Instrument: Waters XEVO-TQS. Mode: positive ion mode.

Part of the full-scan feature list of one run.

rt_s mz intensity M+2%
1124 70.738 8.3e6 -
1124 242.911 7.6e6 -
1125 260.833 8.4e6 -
1125 177.178 8.4e6 -
1126 261.281 9.4e6 -
1126 279.394 9.1e6 -
1126 89.171 9.1e6 -
1126 106.837 9.1e6 -
1126 71.186 8.9e6 -
1127 232.927 9.4e6 -
1127 293.475 8.7e6 -
1127 243.103 7.4e6 -
1128 104.660 8.1e6 -
1129 69.202 8.7e6 -
1129 176.794 8.6e6 -
1130 261.217 8.2e6 -
1131 171.162 9.2e6 -
1131 121.878 8.7e6 -
1131 528.182 8.5e6 -
1131 285.155 7.8e6 -
1132 664.257 8.4e6 -
1132 176.730 7.5e6 -
1133 664.321 9.4e6 -
1133 487.731 8.9e6 -
1133 170.970 8.7e6 -
1133 663.681 8.5e6 -
1133 69.138 8.3e6 -
1134 664.129 8.9e6 -
1134 471.282 8.9e6 -
1134 663.809 8.6e6 -
1134 441.007 7.9e6 -
1135 134.999 9.4e6 -
1135 470.770 9.3e6 -
1135 132.567 9.2e6 -
1135 820.302 9.1e6 -
1135 808.269 8.7e6 -
1135 810.253 8.7e6 -
1136 820.238 9.3e6 -
1136 355.176 9.0e6 -
1136 820.430 8.6e6 -
1136 111.125 8.5e6 -
1136 325.414 8.5e6 -
1136 808.141 8.2e6 -
1136 488.499 8.1e6 -
1137 355.048 9.1e6 -
1137 796.172 9.0e6 -
1137 794.252 8.9e6 -
1137 233.247 8.7e6 -
1138 471.346 9.3e6 -
1138 796.492 9.3e6 -
1138 399.788 9.3e6 -
1138 808.461 9.2e6 -
1138 120.534 9.1e6 -
1138 794.380 9.1e6 -
1138 226.654 9.1e6 -
1138 107.029 9.0e6 -
1138 324.710 8.5e6 -
1138 144.536 8.4e6 -
1138 824.590 8.2e6 -
1138 820.494 7.7e6 -
1139 823.310 9.3e6 -
1139 325.222 9.0e6 -
1139 496.052 8.4e6 -
1140 94.548 8.9e6 -
1140 824.078 8.8e6 -
1140 810.189 8.8e6 -
1140 551.160 8.8e6 -
1140 232.799 8.7e6 -
1140 824.142 8.7e6 -
1140 808.205 8.4e6 -
1140 233.311 8.1e6 -
1140 551.288 8.0e6 -
1141 89.171 9.2e6 -
1141 353.448 7.9e6 -
1141 293.475 7.5e6 -
1142 324.966 9.2e6 -
1142 81.234 8.9e6 -
1142 227.294 8.9e6 -
1142 134.807 8.8e6 -
1142 134.935 8.5e6 -
1142 69.074 7.5e6 -
1143 261.153 8.6e6 -
1143 355.112 8.3e6 -
1143 243.231 7.9e6 -
1143 88.723 6.8e6 -
1144 145.048 9.1e6 -
1144 106.260 9.0e6 -
1144 105.748 8.9e6 -
1144 135.063 8.4e6 -
1145 214.429 8.7e6 -
1145 134.679 8.6e6 -
1145 406.637 7.8e6 -
1145 495.860 7.2e6 -
1146 406.701 9.4e6 -
1146 147.224 8.1e6 -
1146 232.735 7.9e6 -
1146 145.176 7.4e6 -
1147 407.021 9.3e6 -
1147 393.131 8.0e6 -
1147 407.341 7.7e6 -
